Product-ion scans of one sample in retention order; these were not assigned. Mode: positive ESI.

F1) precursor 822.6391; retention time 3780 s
184.018:100.0
639.669:7.9
681.674:12.7
762.690:10.0
763.694:61.1
779.688:17.5

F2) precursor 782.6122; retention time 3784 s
184.023:4.5
391.433:36.2
392.379:100.0
420.412:7.1
599.714:10.9
641.716:16.1
722.961:7.3
723.654:55.4
764.688:14.5

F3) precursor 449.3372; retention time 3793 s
95.086:92.9
109.102:100.0
111.117:45.5
123.117:72.8
149.024:84.6
150.027:82.9
210.124:32.5
224.979:35.4
264.312:27.0
351.093:27.9
388.032:32.5
409.762:26.2
426.714:30.9

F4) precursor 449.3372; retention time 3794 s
85.113:26.2
86.030:8.0
99.103:15.0
111.125:6.7
137.154:12.0
141.135:58.2
142.144:43.1
179.181:21.2
281.256:7.0
289.258:24.5
290.282:57.8
291.273:47.0
305.348:7.3
308.280:11.8
309.263:29.0
361.443:8.7
389.466:11.0
391.461:15.1
393.438:6.8
430.500:7.5
431.502:100.0
432.450:13.9

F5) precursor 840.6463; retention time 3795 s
184.036:100.0
184.993:6.8
655.674:36.7
763.692:5.6
780.789:4.2
781.673:14.7
782.767:11.5
793.638:13.0
822.973:9.2

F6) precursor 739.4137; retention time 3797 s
340.008:29.2
347.376:33.5
365.330:100.0
722.241:48.4

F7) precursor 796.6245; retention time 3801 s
183.980:57.9
264.228:46.4
265.226:31.5
603.777:4.2
613.714:4.4
614.754:20.6
615.710:100.0
616.697:32.9
617.716:16.2
618.710:5.3
632.711:5.9
633.712:29.9
634.711:9.7
655.678:12.2
736.652:16.6
737.591:20.9
753.653:4.6

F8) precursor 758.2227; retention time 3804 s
147.066:9.0
149.045:58.4
167.056:9.6
184.074:100.0
207.033:5.4
221.085:41.8
225.044:27.7
239.096:16.2
281.052:83.8
285.010:12.0
299.062:76.6
326.967:8.0
341.019:55.0
344.977:16.7
355.071:43.8
359.029:59.1
400.986:4.5
415.038:53.4
429.089:16.0
475.004:7.2

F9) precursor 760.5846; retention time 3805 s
184.047:100.0
281.074:31.0
282.079:14.5
283.063:17.6
299.058:8.5
300.071:4.4
301.050:4.3
341.071:4.3
343.054:4.6
355.097:5.7
357.105:4.7
417.109:4.1
429.239:11.4
430.180:10.3
431.159:19.6
503.183:16.1
504.238:16.0
505.185:41.6

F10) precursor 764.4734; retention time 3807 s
184.074:100.0
185.077:20.3
186.078:7.2

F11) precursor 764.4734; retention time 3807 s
184.058:100.0
185.067:21.8
186.028:4.4
407.495:6.6

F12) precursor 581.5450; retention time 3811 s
123.032:13.0
124.105:5.9
125.055:6.2
137.116:18.9
138.096:7.5
151.181:12.1
152.165:5.6
165.097:8.0
221.225:10.0
222.223:7.2
239.200:78.6
240.214:63.7
241.283:7.9
249.206:14.0
250.267:13.8
257.321:5.8
267.272:56.4
268.277:57.6
269.248:7.6
313.306:58.1
562.836:14.8
563.671:100.0

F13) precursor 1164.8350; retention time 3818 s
459.515:16.8
559.628:14.9
605.600:16.4
660.861:30.9
736.721:12.4
782.809:26.7
818.460:13.7
836.084:13.6
838.953:20.7
876.825:15.6
898.358:13.4
916.777:21.5
939.012:22.8
961.078:20.6
984.958:25.8
1015.116:16.6
1087.923:12.5
1104.538:66.0
1105.288:30.7
1107.311:20.2
1128.285:18.5
1147.017:100.0

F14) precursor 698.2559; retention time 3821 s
147.066:8.8
149.045:55.0
167.056:10.2
207.033:13.1
209.012:5.0
221.085:100.0
225.044:76.0
239.096:40.8
281.052:40.0
295.104:29.5
299.063:37.0
355.071:10.1
369.123:12.0

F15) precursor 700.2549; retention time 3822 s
149.045:64.0
151.042:11.1
167.056:12.6
207.033:13.1
221.085:100.0
222.086:27.3
223.082:30.9
225.044:72.9
226.044:20.9
227.040:24.2
239.096:40.8
240.096:10.8
241.092:13.5
281.052:29.0
282.052:13.0
283.049:17.2
295.104:27.1
296.105:12.6
297.101:17.2
299.063:28.7
300.063:11.2
301.060:16.9

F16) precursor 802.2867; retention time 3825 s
184.010:100.0
185.035:7.4
207.003:9.9
209.069:4.3
223.134:4.2
224.924:6.1
251.039:39.9
295.156:7.2
325.130:4.1
355.114:4.2
371.161:5.2
659.782:4.2
660.743:38.6
661.736:13.9
759.753:7.4
783.845:7.3
784.840:5.5

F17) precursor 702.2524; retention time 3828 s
149.045:85.6
150.044:18.2
151.042:37.8
221.085:100.0
222.086:49.8
223.082:86.0
224.083:21.2
225.044:79.6
226.044:36.0
227.040:67.7
239.096:47.5
240.097:22.8
241.092:40.0
281.052:22.9
282.052:20.7
283.049:41.0
295.104:21.0
296.104:18.4
297.101:35.2
299.062:21.4
301.060:35.5
371.121:18.7

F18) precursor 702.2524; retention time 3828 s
208.978:8.0
221.044:44.0
222.018:26.9
223.037:46.9
224.039:13.2
225.025:14.3
283.038:8.2
295.095:34.9
296.113:28.1
297.089:62.8
298.102:19.8
299.104:20.3
369.112:21.5
370.154:26.7
371.141:75.2
372.140:32.3
373.162:35.3
445.120:14.6
446.189:12.0
447.164:12.9
683.864:12.2
685.167:100.0

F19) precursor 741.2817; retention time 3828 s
370.778:37.6
383.391:9.7
432.480:11.6
475.528:6.7
490.491:6.6
495.506:9.6
535.545:8.2
552.712:12.2
566.626:21.8
586.605:9.3
599.630:9.1
600.526:14.7
617.679:12.4
657.611:8.7
659.428:8.4
678.880:6.8
681.605:100.0
682.662:52.6
683.758:16.9
696.133:12.0
697.731:11.6
723.691:19.9

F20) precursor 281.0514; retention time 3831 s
142.114:7.1
151.029:9.8
154.914:4.8
159.054:4.7
165.189:5.7
167.928:9.0
191.242:7.6
197.189:9.7
206.171:6.0
207.061:14.2
219.094:7.2
223.176:21.8
238.261:4.2
245.242:37.7
246.223:12.3
253.263:13.7
263.297:100.0

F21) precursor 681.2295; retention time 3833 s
369.316:11.1
383.365:24.4
384.449:23.9
396.357:7.5
408.470:14.8
429.471:21.0
535.652:12.3
557.703:8.8
575.570:9.3
576.686:8.3
605.642:7.0
617.945:10.4
621.573:12.0
622.750:18.2
623.763:19.6
625.680:55.1
635.763:7.2
645.751:12.9
649.610:6.6
653.749:11.9
662.749:100.0
663.855:85.8

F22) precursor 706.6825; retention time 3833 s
183.982:100.0
223.052:5.8
373.289:4.6
409.432:9.3
508.678:4.9
565.673:10.5
579.440:20.1
580.423:52.9
601.651:7.8
630.745:73.0
648.677:95.3
687.961:6.0
688.927:41.3
689.700:15.9

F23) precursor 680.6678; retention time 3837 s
381.356:12.2
383.377:26.5
407.485:14.5
409.463:6.3
429.468:6.0
575.655:28.3
585.587:4.4
604.621:56.3
606.561:4.3
618.086:6.0
620.556:9.4
622.593:86.1
624.477:15.6
626.408:5.2
636.091:4.8
645.571:16.5
646.607:5.2
662.659:100.0
663.744:23.8

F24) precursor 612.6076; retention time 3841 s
264.240:100.0
357.094:4.0
366.451:4.6
501.464:4.1
557.378:16.0
594.647:4.4
595.644:5.0

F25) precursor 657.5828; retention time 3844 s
215.162:6.0
264.278:11.7
265.295:8.3
295.277:11.4
313.288:34.7
331.309:4.4
369.335:4.7
387.347:42.9
389.355:48.1
627.728:4.6
638.929:6.6
639.735:100.0
640.417:4.1

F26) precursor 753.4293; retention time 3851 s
340.065:22.5
361.443:32.7
379.426:100.0
735.683:6.3
736.487:24.4

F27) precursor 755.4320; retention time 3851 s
340.180:16.0
341.068:12.4
342.126:19.5
379.434:100.0
380.464:59.5
695.698:7.1
696.736:4.3
736.111:4.9
737.814:13.5
738.485:48.0

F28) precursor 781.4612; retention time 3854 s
184.048:14.5
389.363:24.7
390.441:14.3
392.362:88.8
393.346:41.0
413.510:29.6
420.378:21.3
421.471:14.2
442.367:6.3
597.651:13.8
598.632:5.2
639.791:6.6
640.814:9.3
656.709:6.5
657.820:6.5
721.622:100.0
722.651:78.7
737.682:82.8
738.695:33.9
746.730:6.9
762.744:15.8
763.766:25.1

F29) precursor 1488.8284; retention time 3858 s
723.542:27.2
880.534:32.7
933.723:17.2
1022.668:19.5
1091.087:16.0
1158.926:54.2
1315.257:46.0
1331.206:71.4
1343.841:16.7
1428.830:37.7
1430.400:36.0
1442.758:42.4
1451.432:52.9
1461.484:17.4
1470.468:100.0

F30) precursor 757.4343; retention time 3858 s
184.080:17.3
342.014:20.6
343.075:7.4
361.448:4.8
365.116:5.2
380.434:40.2
381.419:56.7
423.669:7.0
551.719:5.7
573.642:5.0
574.582:5.7
640.912:8.0
670.852:4.6
697.061:12.5
697.738:100.0
698.649:43.7
699.736:10.3
713.790:4.8
727.885:6.6
738.868:35.8
739.773:28.9
740.576:40.5

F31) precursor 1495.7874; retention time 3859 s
573.462:13.3
599.640:65.9
601.750:35.6
623.681:16.0
631.620:34.6
647.509:30.5
732.672:21.3
733.777:17.2
734.821:68.0
760.845:44.5
776.800:13.2
847.693:19.7
849.811:21.4
873.470:100.0
875.781:58.5
879.690:19.3
895.599:82.1
897.789:52.9
899.573:17.7
957.821:14.4
1171.484:28.0
1348.114:31.3

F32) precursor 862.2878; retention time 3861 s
146.982:12.8
184.074:32.5
237.080:100.0
311.099:4.8
483.947:7.0
657.580:4.1
678.619:15.3
679.551:7.9
679.643:4.5

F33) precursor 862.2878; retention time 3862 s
206.990:4.3
237.024:100.0
311.073:12.4
355.112:7.6
371.129:8.3
385.130:5.9
429.104:4.2
445.193:5.0
459.226:5.1
483.956:9.0
607.204:5.2
678.744:9.5
679.672:15.8
802.725:74.4
803.660:95.9
844.905:4.4

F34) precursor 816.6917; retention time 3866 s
125.000:4.0
184.074:100.0
185.077:21.5
186.078:10.8

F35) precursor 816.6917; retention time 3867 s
183.990:100.0
184.989:29.6
185.972:13.7
631.686:5.7
675.730:4.5
757.604:14.8
798.721:24.7

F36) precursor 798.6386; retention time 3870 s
183.981:100.0
615.545:5.7
657.755:17.5
738.732:8.0
739.640:29.4
740.739:4.4
780.792:5.5

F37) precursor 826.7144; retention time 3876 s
184.027:19.0
685.739:100.0
767.715:37.2
808.869:15.8

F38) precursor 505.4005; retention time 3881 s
123.076:4.2
125.057:5.1
151.071:13.3
193.147:4.3
221.217:5.0
281.264:5.5
295.333:4.8
337.341:5.7
361.392:6.0
379.412:7.7
407.372:4.6
421.462:6.5
426.762:5.0
431.520:4.7
445.470:7.9
449.398:4.8
487.464:100.0
488.420:9.6
497.269:8.0

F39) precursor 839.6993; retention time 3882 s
183.968:100.0
659.784:4.1
762.577:10.9
779.846:6.9
780.687:31.7
792.696:16.1
821.739:22.7

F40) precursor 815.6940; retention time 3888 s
184.015:100.0
185.008:16.7
185.989:4.3
797.825:19.6

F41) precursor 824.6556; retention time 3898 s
184.059:100.0
641.669:13.6
661.787:4.8
683.731:36.0
765.698:64.3
781.690:57.3

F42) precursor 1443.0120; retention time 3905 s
468.339:29.9
715.721:88.0
812.649:36.8
816.543:21.9
825.540:35.5
833.273:59.7
843.563:72.2
845.944:26.8
851.545:100.0
853.616:26.3
871.499:42.1
873.952:30.5
897.800:51.5
947.868:32.2
955.826:50.2
1240.130:30.6
1300.346:60.4
1343.145:38.8
1361.628:26.2
1383.316:21.6
1424.799:47.8
1426.190:22.7

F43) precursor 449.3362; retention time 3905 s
97.102:27.3
136.888:30.4
149.023:100.0
150.027:73.3
165.942:27.7
172.844:26.7
183.228:25.6

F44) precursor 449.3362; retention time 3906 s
85.031:14.1
99.111:8.7
100.113:9.9
141.154:52.4
142.095:32.7
143.100:7.3
150.992:5.3
179.172:5.8
289.219:22.2
290.258:42.4
291.259:46.4
308.380:27.2
309.326:18.4
391.290:6.6
393.325:7.7
406.329:8.5
413.384:5.8
419.122:5.5
419.945:6.7
431.412:100.0
432.425:12.5
440.689:8.7

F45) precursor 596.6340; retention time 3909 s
201.046:7.6
272.264:21.5
296.342:6.6
301.328:9.8
340.359:5.2
356.415:50.2
521.750:7.2
537.705:4.6
538.509:8.1
543.797:5.0
561.716:30.5
564.486:5.1
578.665:66.5
579.657:100.0

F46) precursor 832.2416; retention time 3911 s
147.066:4.5
149.045:31.5
167.056:5.8
184.074:10.9
221.085:40.4
225.043:16.4
239.095:18.4
266.999:6.5
281.052:40.2
285.010:24.0
299.062:38.5
326.966:4.4
341.018:20.0
344.977:9.4
355.071:100.0
359.029:21.7
400.985:11.7
415.037:23.8
418.996:4.7
429.089:6.0

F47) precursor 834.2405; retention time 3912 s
149.045:32.1
184.074:26.9
221.085:42.2
222.086:9.9
225.043:14.0
239.096:17.3
281.052:36.5
282.052:13.1
283.049:14.5
285.010:11.0
299.062:30.2
300.064:11.4
301.060:14.0
341.018:12.6
355.071:100.0
356.072:48.1
357.068:62.4
359.028:13.2
361.027:10.8
415.039:17.6
416.038:10.4
417.037:16.9

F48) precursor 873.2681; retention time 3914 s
183.942:60.4
463.321:5.2
490.544:6.8
492.475:5.8
504.778:4.7
506.316:6.3
591.300:4.4
599.589:11.1
617.533:4.1
687.783:18.4
688.760:14.0
689.735:7.4
759.472:4.6
812.865:14.2
813.711:100.0
814.742:40.5
827.918:4.3
829.724:4.3
854.930:28.6
855.798:22.6
856.752:4.4

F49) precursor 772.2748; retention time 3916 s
147.066:7.3
149.045:49.4
167.056:8.6
184.074:27.1
207.033:12.3
209.012:4.3
221.085:100.0
225.044:68.0
239.096:39.7
281.052:36.4
295.104:26.0
299.062:35.1
355.071:12.0
369.123:11.7

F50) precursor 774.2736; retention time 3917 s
149.045:54.6
151.042:8.6
167.056:10.2
184.074:54.2
207.033:12.1
221.085:100.0
222.085:22.8
223.081:23.9
225.043:64.9
226.044:16.7
227.040:17.5
239.095:37.2
240.096:10.8
241.092:11.7
281.052:30.5
282.052:9.7
283.049:13.7
295.104:18.9
297.101:10.9
299.062:26.8
300.062:10.7
301.059:12.5

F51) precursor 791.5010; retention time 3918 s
184.074:100.0
185.077:24.3
186.078:11.8
322.015:4.7

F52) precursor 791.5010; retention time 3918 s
183.990:100.0
184.980:22.0
186.020:9.3
321.936:22.6
417.436:46.3
435.443:99.5
605.674:5.1
606.669:28.2
731.688:4.3
772.699:10.6
773.936:13.4
774.628:12.0

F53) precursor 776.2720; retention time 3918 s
149.045:58.2
150.044:12.5
151.042:21.3
167.056:10.8
184.074:100.0
185.077:8.5
207.033:9.2
221.085:59.2
222.085:26.7
223.081:41.8
225.043:57.1
226.043:24.2
227.040:37.9
239.095:24.5
240.096:12.0
241.092:18.3
281.052:15.8
282.052:11.3
283.049:22.9
299.062:16.1
300.063:12.6
301.060:21.0

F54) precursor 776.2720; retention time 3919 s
183.985:27.0
206.998:13.6
208.953:15.1
221.024:65.5
222.033:42.6
223.033:55.0
224.981:18.1
282.988:18.1
295.056:45.9
296.071:39.7
297.046:63.3
298.087:23.2
299.051:16.7
369.136:37.8
370.153:39.9
371.106:95.4
372.101:40.8
373.093:35.4
445.110:14.0
652.676:100.0
758.381:21.9
759.260:62.4

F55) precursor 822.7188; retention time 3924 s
184.074:49.8
252.269:12.0
264.269:100.0
282.280:11.3
644.672:4.9

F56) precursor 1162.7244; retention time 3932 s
448.522:21.4
474.518:23.8
490.294:21.2
497.225:20.4
513.435:21.6
533.285:100.0
742.779:22.9
751.508:33.0
776.777:37.9
788.287:25.4
804.571:32.7
878.874:33.3
917.787:28.9
934.543:24.4
1000.991:45.4
1040.703:20.4
1043.582:44.8
1101.420:20.9
1102.596:54.6
1144.259:42.4
1145.351:68.2
1154.264:35.3

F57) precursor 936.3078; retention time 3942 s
207.026:4.9
237.011:100.0
311.096:12.1
355.130:10.9
371.075:7.2
385.154:6.6
429.165:4.1
445.196:5.4
459.125:4.2
533.038:4.3
637.522:9.1
639.541:5.7
875.636:47.9
876.636:65.9
917.827:8.6
918.790:8.6

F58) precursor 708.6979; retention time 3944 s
183.957:5.5
409.365:20.9
411.380:6.6
603.660:12.3
632.696:68.7
650.669:100.0
651.680:7.3
663.483:76.8
690.885:16.6
691.783:15.7

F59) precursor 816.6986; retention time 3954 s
184.020:100.0
185.011:18.2
186.018:7.0
631.795:4.7
675.734:11.7
757.528:10.0
798.854:17.8

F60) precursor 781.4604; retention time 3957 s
339.982:16.3
389.419:40.2
407.428:100.0
764.277:22.4

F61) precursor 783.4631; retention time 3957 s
184.043:6.5
340.067:13.6
341.084:9.6
342.102:24.7
389.459:43.6
390.439:31.7
391.477:32.5
407.439:100.0
408.483:49.1
409.464:94.7
599.680:7.0
600.712:8.0
723.691:26.6
724.670:16.2
764.744:6.5
766.399:52.1

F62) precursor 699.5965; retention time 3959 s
269.221:5.3
357.279:46.0
375.265:13.6
429.301:100.0
681.582:43.7

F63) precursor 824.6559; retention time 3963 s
183.985:100.0
641.616:7.2
683.771:15.3
764.769:6.2
765.661:48.4
781.605:14.0

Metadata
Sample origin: Homo sapiens
Acquired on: LTQ Orbitrap Velos
Method: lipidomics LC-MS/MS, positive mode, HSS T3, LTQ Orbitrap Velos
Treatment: mock infection (no virus)
Time: 12 h
Material: primary lung fibroblasts
Project: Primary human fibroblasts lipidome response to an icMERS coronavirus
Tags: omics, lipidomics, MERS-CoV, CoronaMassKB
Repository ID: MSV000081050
